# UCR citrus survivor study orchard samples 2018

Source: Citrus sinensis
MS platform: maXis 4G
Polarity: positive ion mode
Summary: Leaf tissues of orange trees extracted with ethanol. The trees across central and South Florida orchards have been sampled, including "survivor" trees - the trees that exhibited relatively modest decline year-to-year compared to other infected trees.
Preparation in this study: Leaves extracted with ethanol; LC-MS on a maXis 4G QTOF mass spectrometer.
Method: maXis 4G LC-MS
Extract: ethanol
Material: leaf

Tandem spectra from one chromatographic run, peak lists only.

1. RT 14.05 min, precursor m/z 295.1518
90.9705|9.8
117.9551|8.4
123.0401|9.5
137.0531|8.7
161.0230|7.6
175.0414|8.4
180.0720|12.0
182.0698|9.5
190.0544|11.5
193.0813|9.0
195.0989|45.9
196.1044|8.4
221.1096|8.7
223.1166|10.4
235.1280|26.0
237.1111|58.0
238.1166|11.5
247.9688|12.9
249.9535|10.6
253.0786|8.1
293.1697|22.4
295.1502|100.0

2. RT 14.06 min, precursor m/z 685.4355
685.2629|0.6
685.4357|100.0

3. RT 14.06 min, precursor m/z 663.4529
123.0786|5.8
137.0575|10.0
251.0470|19.1
327.0745|60.9
328.0746|7.2
383.1398|45.4
384.1438|14.8
385.1450|10.4
403.1823|9.6
439.2037|59.0
440.2053|14.9
495.2683|100.0
496.2743|27.6
497.2721|13.0
551.3326|35.8
552.3339|22.2
553.3262|6.4
607.3914|41.2
608.3974|19.1
609.3863|6.0
661.5103|10.2
663.4502|83.0

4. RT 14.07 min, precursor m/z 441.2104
95.0849|11.2
123.0406|44.9
137.0549|17.3
171.1192|11.5
183.0775|11.2
192.0733|15.6
251.1263|12.4
253.1106|11.2
264.0344|11.8
267.1140|16.1
272.1090|14.1
275.0879|15.6
337.1783|14.7
352.6775|27.7
361.1878|14.7
389.7084|25.7
390.7046|16.1
391.2090|17.0
397.2088|13.3
403.1903|15.0
439.2308|61.7
441.2118|100.0

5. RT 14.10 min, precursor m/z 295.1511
90.9761|7.3
123.0414|21.9
128.9439|8.3
137.0931|8.3
139.0339|8.6
151.0338|7.3
177.0881|7.8
179.0702|28.1
188.1587|7.6
195.0974|7.6
199.0511|9.1
207.1316|10.4
235.1345|24.2
237.1081|18.8
247.9650|9.4
249.9711|8.3
252.0732|8.9
264.1229|10.2
277.2178|8.3
293.1133|8.6
293.1340|12.0
295.1537|100.0

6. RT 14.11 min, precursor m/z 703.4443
137.0555|30.6
161.9767|14.1
217.9936|14.8
251.1224|14.8
266.9814|18.0
293.1761|14.8
300.0691|14.1
337.0967|15.5
338.2628|15.8
365.1681|19.4
383.1432|22.5
399.2058|21.1
439.2121|20.4
450.3349|14.8
495.2585|15.8
575.5035|91.2
576.5115|80.3
581.4228|14.1
636.4250|17.2
701.4085|100.0
701.5978|17.6
703.4373|23.2

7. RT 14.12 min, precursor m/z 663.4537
213.0567|5.7
251.0471|10.4
252.0522|4.5
295.1519|4.3
327.0772|33.5
328.0786|11.8
361.2383|5.2
383.1393|27.8
384.1530|6.4
439.2011|23.4
440.2051|14.1
441.1935|4.5
495.2654|68.5
496.2735|15.8
497.2774|5.5
551.3295|26.9
552.3290|16.7
607.3927|32.5
608.3888|17.8
661.3423|4.5
661.5388|6.2
663.4589|100.0

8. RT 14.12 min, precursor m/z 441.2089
123.0400|34.9
137.0594|18.5
149.1351|15.1
151.0540|13.3
163.0737|22.8
179.0672|29.9
193.0838|17.6
197.0788|17.3
203.0174|13.9
237.1048|13.3
252.1335|11.4
253.1042|15.4
278.1381|16.7
291.1611|13.6
295.1456|16.1
367.1642|13.0
369.1826|15.1
390.2141|25.9
411.0886|17.3
438.2979|12.7
439.2321|74.7
441.2071|100.0

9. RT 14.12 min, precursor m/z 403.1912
81.0683|18.1
82.9436|19.5
123.0435|15.3
141.0918|19.5
162.1433|16.3
179.0661|16.7
193.0023|18.1
247.0929|17.7
267.1101|21.4
318.1212|24.6
334.1222|27.4
335.1260|100.0
344.0087|17.2
352.6776|22.8
353.1826|20.0
353.6741|17.2
371.1725|16.3
383.0275|25.1
390.6971|17.2
401.1704|40.9
401.2917|22.8
403.1897|85.6

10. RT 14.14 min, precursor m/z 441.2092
121.0616|33.8
123.0404|65.0
136.0488|17.3
137.0549|30.4
143.0090|15.4
164.0781|24.8
183.9882|16.2
205.1194|16.9
207.0689|19.5
209.0761|32.0
211.0890|27.8
221.0891|16.5
237.1116|29.3
237.1457|20.7
267.1265|16.9
335.1294|22.6
336.1901|15.8
352.6799|28.2
403.1828|25.2
439.1933|44.7
439.2299|63.5
441.2130|100.0

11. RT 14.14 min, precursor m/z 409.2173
83.0850|11.9
88.0517|11.2
123.0376|14.0
125.0185|8.8
177.0885|15.9
179.0680|21.9
179.0945|13.8
197.0809|8.6
197.1172|10.9
209.0766|14.0
237.1082|30.9
243.1483|8.6
251.1212|10.4
257.0642|8.1
258.0770|8.8
293.1771|8.6
345.2393|14.3
349.1936|15.4
407.1972|51.8
407.2379|19.7
407.2845|26.4
409.2214|100.0

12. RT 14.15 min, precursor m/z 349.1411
85.0631|1.4
123.0404|2.5
144.9744|1.3
157.1165|1.9
192.0306|1.3
195.0980|1.3
221.0853|1.8
231.1975|1.3
235.0892|1.4
249.0893|1.5
251.1244|1.9
268.0437|2.2
281.0695|1.3
281.1320|1.3
289.1048|1.7
291.1493|2.9
293.1407|2.0
347.0687|2.4
347.1581|2.0
347.1949|4.2
347.2494|3.1
349.1422|100.0

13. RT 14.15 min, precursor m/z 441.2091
105.0672|16.0
123.0403|58.9
137.0541|35.5
181.0793|23.1
197.0789|18.2
207.0985|16.9
209.0810|22.2
212.0519|13.4
222.1182|16.0
226.9542|14.7
227.0906|13.0
255.1208|22.2
269.1087|19.9
293.1424|15.0
311.1454|33.9
352.6848|12.7
379.2070|15.3
385.8138|13.4
439.1920|41.4
439.2305|56.0
439.2679|14.3
441.2092|100.0

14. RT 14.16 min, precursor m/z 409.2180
140.0668|9.2
153.0505|9.8
177.0836|20.8
179.0838|9.2
181.0799|14.0
221.1238|9.6
223.0967|13.7
242.8579|12.8
243.1662|14.4
251.1328|8.2
253.1009|8.9
277.1093|8.2
279.1393|10.5
281.1360|8.7
307.1473|9.4
337.1733|14.4
339.0444|8.9
347.1801|14.4
407.2000|24.9
407.2485|25.6
407.2771|23.3
409.2200|100.0

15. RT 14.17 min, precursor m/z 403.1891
80.9461|18.0
123.0411|57.2
125.0203|13.0
136.9821|14.0
137.0325|22.7
151.1088|12.6
159.2028|13.7
197.0785|22.7
223.0928|14.7
237.1110|13.3
239.1273|18.0
271.1185|24.5
287.0852|13.3
319.1742|13.3
334.1100|20.5
335.1212|73.7
336.1371|17.3
343.2143|13.0
353.1865|15.1
401.1821|35.6
401.3027|18.0
403.1930|100.0

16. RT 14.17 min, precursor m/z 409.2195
125.0201|10.7
163.0788|21.4
177.1007|10.1
179.0687|29.3
181.0798|15.9
182.0720|9.6
183.0546|10.7
195.0638|10.1
237.1152|14.2
271.1163|9.6
275.1236|9.6
293.1317|12.9
319.1506|14.8
333.1655|14.5
335.1499|11.8
349.2711|10.4
351.1845|11.2
369.1263|11.2
407.1184|10.1
407.2002|54.5
407.2318|34.3
409.2179|100.0

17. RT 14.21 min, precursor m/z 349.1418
90.9761|1.2
123.0403|2.3
125.0542|2.1
137.0968|1.5
158.0886|1.2
163.0722|1.4
165.0523|1.8
197.0857|1.5
215.0665|1.7
220.1480|1.4
233.1129|1.2
283.1604|1.4
289.1031|1.2
291.1205|1.9
291.1644|2.3
293.1362|1.5
301.1281|1.2
323.0949|1.3
347.1689|1.5
347.2193|2.3
347.2452|2.6
349.1412|100.0

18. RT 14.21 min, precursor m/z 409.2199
95.0436|10.1
121.0650|14.5
123.0399|24.3
123.0785|10.3
153.0498|12.9
179.0705|18.9
191.0654|16.8
191.1017|13.2
193.0850|19.4
197.0788|18.1
219.1011|9.8
223.0925|10.9
243.1713|10.6
249.1115|9.8
280.1682|15.8
295.1528|14.2
335.1430|22.5
337.0993|12.1
343.1406|16.3
407.2061|42.4
407.2742|14.5
409.2169|100.0

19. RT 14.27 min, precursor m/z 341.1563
135.1164|10.9
137.0575|11.5
153.0431|9.8
183.0643|34.5
193.0873|23.0
194.0840|10.9
204.0180|9.8
209.0764|17.0
210.0861|11.5
220.1026|10.9
221.1150|11.8
221.1546|10.3
227.1200|10.3
238.1135|11.5
251.0853|12.9
270.9057|9.8
285.1548|10.1
321.1305|16.1
339.1050|11.8
339.1496|47.1
339.1754|58.3
341.1527|100.0

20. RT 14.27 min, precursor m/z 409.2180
121.0617|10.0
123.0409|14.9
125.0573|8.5
181.0754|12.4
224.0963|9.6
233.1574|9.2
237.1094|33.7
251.0817|11.1
253.0753|10.0
265.0963|11.3
295.1486|19.0
343.1700|11.7
347.1760|11.3
349.1596|9.2
351.1352|17.7
351.1680|10.7
362.3290|9.6
389.2003|8.7
407.2003|72.1
407.2420|22.8
407.3027|11.3
409.2195|100.0

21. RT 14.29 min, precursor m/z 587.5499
90.9785|12.5
123.0402|22.2
179.1046|22.9
181.0830|25.2
197.0781|28.0
207.0961|13.1
217.2152|12.5
223.0965|13.8
241.2249|15.8
251.0945|20.5
269.1091|16.8
272.1259|15.1
291.1238|12.8
293.2130|12.1
327.1621|44.1
329.1447|22.9
351.2068|13.8
365.2735|15.5
383.2098|14.5
473.1998|13.8
585.2538|21.5
587.5504|100.0

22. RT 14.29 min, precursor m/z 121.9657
103.9542|46.6
119.9717|36.2
121.9630|100.0

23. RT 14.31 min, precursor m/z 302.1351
80.9490|9.8
90.9756|8.4
105.0651|11.5
121.9447|12.6
137.0572|9.4
188.0460|17.5
211.1005|10.5
213.0599|9.4
223.0940|11.2
225.1161|12.9
230.2478|8.7
236.8948|10.5
243.0650|8.7
243.1052|9.8
254.8838|9.8
258.0753|18.9
284.9996|13.6
285.1162|10.5
286.0668|14.7
287.0708|28.3
300.1152|12.9
302.1355|100.0

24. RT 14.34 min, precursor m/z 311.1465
98.0326|11.8
101.0581|10.6
123.0437|24.8
125.0210|17.2
137.0567|21.8
145.0615|12.4
152.0804|10.3
152.8689|11.8
158.9614|14.2
179.0708|10.0
180.0749|16.3
181.0856|71.3
191.0605|12.4
235.1358|11.2
251.0952|11.2
252.1321|12.1
257.0828|13.6
267.9176|10.9
281.0993|11.2
309.1346|95.8
309.1761|44.4
311.1476|100.0

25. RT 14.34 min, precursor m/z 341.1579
80.9477|37.6
97.0651|16.7
111.1214|12.2
123.0408|38.8
137.0596|26.2
179.0654|13.3
181.0785|15.6
197.0854|24.3
209.0742|33.8
235.1305|20.2
240.9552|12.5
242.1240|27.8
255.1195|13.7
255.1441|12.5
267.1155|12.5
279.1936|11.8
283.1195|12.9
297.1703|18.6
322.2475|19.8
339.1708|26.2
339.3473|19.4
341.1560|100.0

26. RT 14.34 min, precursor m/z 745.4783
78.0457|6.4
123.0393|7.0
137.0596|6.6
149.0009|11.8
197.0797|8.4
209.0791|10.5
213.0228|6.8
239.1272|8.9
253.1078|6.8
265.1033|8.7
377.1273|7.8
403.2792|6.8
467.2524|10.6
475.3840|9.1
490.2381|10.1
571.4105|6.8
606.0745|7.1
725.8284|8.2
741.5795|8.0
743.3683|7.7
743.4454|20.4
745.4810|100.0

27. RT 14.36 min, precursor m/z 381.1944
81.0315|9.5
123.0445|10.4
165.0914|11.4
181.0818|14.6
193.0849|10.0
195.0964|17.4
237.1108|9.7
251.0915|10.2
255.1260|10.9
267.1183|10.7
271.0971|18.3
279.1166|11.4
296.1184|12.1
313.1447|51.5
314.1474|42.0
315.1547|19.0
321.1709|12.3
323.1512|15.1
325.1452|13.9
379.1776|26.7
379.2100|38.1
381.1939|100.0

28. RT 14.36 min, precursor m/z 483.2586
123.0411|15.3
124.0412|16.1
165.0536|18.1
190.9038|16.1
209.0777|23.7
223.0978|24.1
233.1222|24.9
237.1086|42.6
239.1239|16.5
252.0783|16.5
255.1216|18.5
279.1214|18.9
281.1354|15.7
293.1407|25.3
297.1172|20.1
351.1750|20.1
451.2025|20.5
480.2125|16.5
481.1858|20.9
481.2410|100.0
481.3545|21.7
483.2625|55.4

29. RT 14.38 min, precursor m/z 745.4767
121.0630|13.0
124.9386|19.5
148.9959|27.5
170.9781|16.3
179.1071|11.5
196.0758|15.1
211.0089|15.1
223.0945|12.1
243.9492|13.9
261.2213|10.9
345.1445|11.2
404.2294|10.9
429.2088|11.5
459.2148|11.2
467.2550|18.3
489.2409|14.5
741.6716|12.1
742.6731|11.5
743.3920|20.7
743.4764|13.6
743.6063|14.8
745.4833|100.0

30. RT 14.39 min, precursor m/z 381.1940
80.0220|10.5
137.0556|16.9
179.1011|28.9
193.0857|12.3
196.0692|10.8
209.0614|11.8
215.0673|14.5
218.0531|15.4
245.0884|10.0
257.0782|17.9
265.1095|10.8
271.0997|15.2
295.1140|12.5
305.1327|15.2
307.1528|12.0
308.1646|11.3
313.1102|11.0
313.1431|100.0
314.1597|10.8
323.1477|26.5
379.1750|43.4
379.2413|16.9

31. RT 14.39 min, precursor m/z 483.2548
123.0439|42.2
137.0554|33.9
177.0885|32.7
181.0838|23.1
193.0765|27.9
194.0477|20.3
211.0961|15.1
222.1308|15.9
223.0952|33.9
235.1312|21.5
251.1353|32.3
253.0943|17.9
265.1025|16.3
269.1356|15.9
295.1560|29.1
345.2531|25.9
346.1198|19.5
347.1057|15.9
436.7963|15.9
449.2556|15.5
481.2486|100.0
483.2508|85.3

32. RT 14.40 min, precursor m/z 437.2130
123.0397|100.0
137.0611|39.8
163.0714|24.1
175.1077|19.4
191.1011|19.9
193.0833|52.3
205.0499|19.9
224.1465|19.4
237.1075|39.8
239.0900|32.4
241.0680|22.0
243.0685|19.4
267.1266|37.7
293.0945|24.6
295.2359|22.0
309.1278|36.6
370.1352|23.5
422.2172|19.9
435.1904|73.3
435.2321|31.4
435.2667|34.0
435.3052|45.0

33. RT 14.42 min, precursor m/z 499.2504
123.0413|19.3
137.0582|10.6
177.0900|7.0
179.0676|9.1
181.0846|13.2
193.0839|7.2
195.1010|7.7
209.0771|5.0
226.9531|30.4
237.1103|9.2
239.1305|5.0
251.1254|6.0
253.1046|9.3
255.1224|5.8
295.1548|6.0
309.1642|7.4
311.1438|7.0
367.1726|8.5
369.1903|7.0
496.2624|10.6
497.2403|60.1
499.2514|100.0

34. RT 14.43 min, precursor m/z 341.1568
137.0565|21.4
149.0573|14.8
169.0400|13.2
181.0853|23.7
204.0687|17.5
209.0774|25.3
223.0984|23.4
226.0816|17.1
226.1370|11.3
235.0924|20.6
251.0850|11.3
266.1075|11.7
281.1012|11.3
283.1483|15.2
297.0779|13.2
303.1159|12.1
305.1710|13.2
322.3227|12.5
339.1429|28.4
339.1789|33.1
339.3409|18.3
341.1557|100.0

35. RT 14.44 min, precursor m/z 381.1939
90.9720|11.8
121.0645|15.0
123.0391|30.3
147.0011|13.9
150.0707|12.9
163.0735|17.7
169.0468|18.2
173.0627|11.8
177.0865|15.6
195.0943|13.7
209.0803|34.9
223.0890|12.9
229.0820|12.1
253.1019|12.1
255.1048|14.2
257.0839|18.0
267.1165|18.5
313.1446|100.0
317.1900|15.6
319.1622|13.7
379.1726|59.2
379.2547|12.6

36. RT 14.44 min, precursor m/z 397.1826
80.9474|37.2
84.0786|26.2
106.9453|29.7
121.0265|59.3
158.9650|37.2
173.0769|28.3
181.0857|26.2
197.0792|50.3
202.1159|24.1
205.0810|32.4
209.0812|23.4
223.0941|55.2
251.0864|23.4
267.0957|23.4
297.0901|29.0
311.1853|43.5
337.1728|38.6
361.1770|33.8
363.6946|24.1
380.3185|24.1
395.1668|50.3
395.2077|100.0

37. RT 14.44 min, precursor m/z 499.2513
90.9739|23.2
122.0337|21.2
123.0422|70.1
137.0568|24.5
181.0846|23.2
193.0819|28.2
197.0809|24.1
209.0793|42.7
223.0916|32.0
226.9524|57.3
227.0914|24.5
253.1042|22.0
259.0939|21.2
265.1052|26.6
268.1144|19.1
296.8697|29.5
325.1602|20.8
349.1277|22.8
367.1784|29.5
386.8515|21.2
496.2495|23.7
497.2767|100.0

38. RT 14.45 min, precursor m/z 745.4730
119.0852|7.1
124.9360|10.3
149.1355|7.1
165.0546|11.2
181.0860|13.0
196.0726|7.6
226.9577|6.6
231.0335|6.6
253.0940|8.0
255.1177|11.0
301.2180|11.2
328.2389|7.1
353.2369|8.2
456.2791|7.8
465.2450|16.0
467.2563|15.5
644.4742|8.0
742.6715|9.4
743.3412|11.0
743.3840|11.9
743.4489|22.7
745.4692|100.0

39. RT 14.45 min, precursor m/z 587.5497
132.9846|11.1
148.1200|13.1
181.0750|11.7
195.1004|10.5
197.0775|12.0
207.0575|10.5
211.0942|15.2
216.9194|10.8
239.0699|12.5
259.0980|12.2
265.1007|10.8
267.1210|15.2
267.1801|13.1
269.8542|12.8
327.1622|26.5
345.3286|10.5
349.1373|16.9
459.3574|14.9
519.2673|12.0
585.3038|19.5
585.3544|27.7
587.5447|100.0

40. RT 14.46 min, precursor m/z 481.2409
101.0709|8.0
123.0412|15.6
123.0830|17.6
221.0827|7.5
226.9521|8.2
235.1299|11.1
237.1112|12.0
239.1261|9.9
251.0692|100.0
252.0729|33.2
268.1378|10.6
269.0761|14.1
270.0947|9.7
317.1161|7.3
351.1807|15.3
353.2712|8.0
373.0323|7.1
478.2799|10.4
479.2207|36.2
479.2546|26.4
479.2932|17.9
481.2391|17.6

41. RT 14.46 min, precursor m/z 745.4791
95.0869|9.0
135.9738|8.6
148.9974|21.7
170.9776|13.3
196.0806|10.4
197.0851|12.9
211.0169|14.9
218.9249|12.7
226.9562|14.7
301.2108|13.9
325.2018|9.0
371.2135|9.8
383.1742|9.2
468.2588|9.8
483.2420|10.4
626.4734|9.8
741.6530|12.3
742.6551|10.8
743.4110|12.1
743.4670|16.8
743.6832|9.0
745.4761|100.0

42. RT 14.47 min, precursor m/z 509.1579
123.0403|22.3
139.0686|13.9
142.9564|14.3
193.0823|14.6
203.0451|14.6
207.0973|18.3
209.0760|19.0
226.9502|16.1
234.9532|14.3
240.7488|17.6
249.1520|17.6
251.0680|64.1
265.0819|45.4
281.0783|100.0
282.0806|27.5
299.0802|20.5
506.2686|16.8
506.3613|26.4
507.0320|15.4
507.1812|72.5
507.2457|20.5
507.3096|50.9

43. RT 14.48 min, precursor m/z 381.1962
123.0392|29.0
134.0560|12.4
180.0785|16.9
193.0907|16.4
209.0748|24.2
210.1300|14.9
215.0335|13.1
221.1113|16.7
223.0926|12.1
231.1010|11.6
233.0217|13.4
233.1190|15.4
243.0493|11.4
257.0831|17.2
271.1016|18.2
307.1146|11.4
313.1455|100.0
314.1449|19.4
321.1657|13.9
323.1426|12.1
379.1867|16.7
379.2228|17.4

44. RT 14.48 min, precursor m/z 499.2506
123.0406|78.4
181.0820|24.0
193.0843|32.8
195.0652|20.6
195.1037|20.1
226.9528|23.0
230.0125|18.6
235.9128|20.1
237.1102|22.1
291.1235|20.1
294.9527|22.5
295.9677|37.7
296.1482|20.6
308.2101|19.6
362.9250|43.1
370.1954|22.1
427.1974|20.6
427.2141|19.6
454.2272|19.1
497.2392|82.4
497.2683|100.0
499.2568|90.7

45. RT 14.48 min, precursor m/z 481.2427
123.0401|27.1
137.0561|14.8
177.0866|13.3
193.0788|15.7
195.0995|17.8
216.9184|18.1
226.9471|28.0
237.1117|19.6
243.9502|16.0
251.0702|100.0
252.0668|14.2
254.0719|12.3
269.0816|27.1
279.1890|12.6
291.1581|16.3
293.1277|19.6
311.1227|13.9
335.1194|15.1
412.3728|12.0
479.2590|22.9
479.4481|14.2
481.2424|73.5

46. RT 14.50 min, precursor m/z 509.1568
81.0231|5.8
95.0836|5.7
115.0733|6.0
161.0669|6.9
209.0733|9.4
216.9214|6.0
218.9164|5.8
221.1133|5.7
239.0767|5.7
251.0685|33.4
252.0727|12.9
254.2420|5.7
267.0823|5.7
269.0755|8.0
281.0068|8.7
281.0785|100.0
282.0832|19.2
299.0923|11.7
376.0309|6.9
395.8025|6.3
507.1736|14.9
507.2250|15.5

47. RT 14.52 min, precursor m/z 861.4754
198.9625|3.1
200.9521|4.0
270.9862|13.7
271.2161|3.3
272.9808|2.8
293.1631|3.0
311.1786|2.9
323.1900|4.9
329.0225|4.4
331.0122|3.1
562.2537|3.4
583.2495|21.7
584.2469|4.6
585.2045|3.7
593.3173|3.7
605.2332|13.7
606.2354|4.7
607.2965|3.0
720.2656|3.2
795.8223|3.1
859.4676|5.8
861.4763|100.0

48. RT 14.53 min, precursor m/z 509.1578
123.0410|27.1
133.1016|15.4
181.0811|10.4
185.0899|12.6
191.0664|15.1
205.1140|10.7
212.0833|12.6
251.0674|89.3
279.1703|13.8
281.0773|100.0
282.0790|13.2
282.2843|11.6
289.9079|10.4
295.1555|13.2
297.1308|10.1
299.0899|19.8
306.9019|27.4
321.2057|11.0
369.8780|11.6
423.2085|11.3
449.2143|10.4
469.3353|10.1

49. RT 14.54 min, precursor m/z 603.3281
119.0140|15.5
125.0565|25.1
183.0943|18.3
216.9203|15.9
223.0927|17.5
226.9513|18.3
243.1727|19.9
273.0603|17.1
281.0901|21.9
345.2096|22.7
345.2416|79.3
346.2386|17.1
349.1413|100.0
350.1414|16.3
365.0986|16.3
369.0212|24.7
409.2062|18.7
465.2506|16.3
561.1217|15.9
600.3182|24.3
601.4277|20.3
601.5220|24.3

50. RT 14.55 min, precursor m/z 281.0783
107.0831|7.0
132.9856|6.0
146.9997|7.4
153.0495|7.8
154.0858|8.0
194.2409|6.2
196.8616|2.5
198.1107|4.1
209.0797|5.4
265.2184|7.2
265.2464|6.4
277.2296|7.8
281.0799|100.0

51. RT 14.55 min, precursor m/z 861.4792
90.9758|2.3
160.0364|2.2
195.1020|1.5
198.9707|3.2
270.9847|5.3
329.0269|9.6
345.0300|2.3
495.0157|1.8
502.8306|1.7
583.2579|10.4
584.2672|5.6
585.2593|2.8
605.2421|16.1
606.2336|2.5
607.2435|1.9
609.2631|2.5
640.4961|1.6
781.9590|1.8
801.4434|1.9
858.4963|1.7
858.6935|1.6
861.4764|100.0

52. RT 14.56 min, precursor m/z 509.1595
96.0182|6.3
101.0634|6.9
194.1590|5.6
216.9249|6.6
235.1280|10.2
251.0686|58.2
252.0703|7.7
256.2626|5.8
257.1306|6.6
270.9805|6.9
277.1382|5.3
281.0791|100.0
282.0836|28.0
283.2627|6.6
299.0888|10.6
306.8961|6.9
306.9487|6.9
351.2232|9.5
380.2870|8.0
420.1959|6.6
507.1733|13.8
507.2539|11.0

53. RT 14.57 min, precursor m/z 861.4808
153.0443|1.4
158.9646|2.2
184.0748|1.6
184.8949|1.5
226.9429|3.6
264.9305|1.6
270.9840|6.2
288.9965|2.3
301.2118|5.2
329.0280|8.2
488.8837|1.9
503.3068|1.7
583.2513|11.4
584.2526|6.9
585.2700|3.8
605.2369|16.8
606.2383|7.0
607.2331|1.8
608.2252|1.5
638.4173|1.5
858.5385|2.0
861.4798|100.0

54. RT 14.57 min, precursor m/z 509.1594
85.0670|10.0
109.0988|10.3
207.0993|9.3
216.9100|8.8
226.9504|27.4
251.0675|19.6
252.0717|12.5
253.1219|8.3
267.1366|9.3
279.1230|8.6
281.0806|100.0
282.0852|17.9
299.0933|8.8
306.9019|10.0
308.8936|14.0
366.1723|9.3
387.3562|8.8
443.2302|9.8
460.1349|9.8
507.1671|12.3
507.2537|19.4
507.2900|16.9

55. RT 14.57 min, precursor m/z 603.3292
125.0590|17.8
137.1336|11.7
147.1124|12.1
158.9603|23.1
170.0918|12.5
226.9534|12.8
234.1151|11.4
243.1742|32.0
274.9269|12.1
277.1015|12.8
289.2132|13.5
336.9286|12.5
343.2246|14.6
345.2402|77.9
348.9343|14.2
349.1440|100.0
359.2392|11.7
387.1696|12.1
424.1548|12.5
448.8068|12.5
475.4121|14.6
599.2906|12.1

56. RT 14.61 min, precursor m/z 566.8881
82.9445|13.1
90.9757|18.6
158.9620|27.6
210.1045|14.1
226.8255|13.8
226.9540|100.0
235.1688|10.0
243.0675|10.3
279.1722|20.0
282.2837|14.8
294.9390|12.1
312.2961|13.1
341.3169|12.1
362.9299|16.2
371.1424|12.4
430.9006|12.8
524.1608|10.3
528.4445|10.3
533.7983|12.8
564.3449|14.8
564.6248|14.1
564.9212|10.3

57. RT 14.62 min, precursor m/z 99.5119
78.9977|41.7
82.0660|5.2
84.9938|7.9
88.0040|87.7
89.0038|17.9
92.9687|2.7
92.9989|6.7
96.0073|5.6
97.0087|100.0
97.0734|2.1
97.9825|4.8
98.0063|17.3

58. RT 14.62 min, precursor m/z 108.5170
77.9954|5.8
80.8981|17.9
85.0059|21.3
87.0036|100.0
88.0046|30.9
89.0021|21.3
96.0104|36.7
97.0088|22.2
97.0859|5.8
98.0001|17.4
98.0142|59.9
100.0155|19.3
106.0148|16.4

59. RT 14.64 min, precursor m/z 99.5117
77.9978|2.1
78.9984|32.0
79.9932|8.9
83.9963|9.4
84.0604|3.8
87.0041|2.9
88.0032|57.0
88.0413|3.5
88.9570|4.1
89.0019|13.6
90.0005|2.7
95.0352|2.8
96.0086|4.8
97.0095|100.0
98.0074|26.3

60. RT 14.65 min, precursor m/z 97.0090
78.9958|19.4
83.9954|7.1
84.9445|4.2
85.0078|6.9
87.0040|4.9
88.0040|40.8
91.9386|3.3
94.0138|5.9
97.0099|100.0

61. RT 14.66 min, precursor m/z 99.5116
77.9973|2.5
78.9988|24.6
79.9955|11.5
83.9980|7.8
84.9439|3.9
87.0031|7.9
88.0033|85.2
89.0011|25.0
90.9482|2.1
92.9443|2.5
93.0015|2.5
93.0551|2.3
94.9447|2.1
96.0045|7.2
97.0087|100.0
98.0066|35.9

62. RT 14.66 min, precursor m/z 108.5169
74.9966|3.5
77.9972|17.6
82.9962|15.4
85.0043|2.4
86.0045|4.9
87.0032|100.0
87.0886|2.3
88.0037|16.1
89.0085|4.3
90.9039|2.6
95.0100|2.1
96.0086|62.2
97.0051|4.1
97.9794|3.0
98.0133|11.0
98.9547|3.4
99.9463|8.8
105.0132|6.0
105.9663|2.9
106.0152|4.7

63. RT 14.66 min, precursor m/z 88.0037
76.9212|27.4
77.9974|100.0
83.0009|61.3
85.0081|50.0
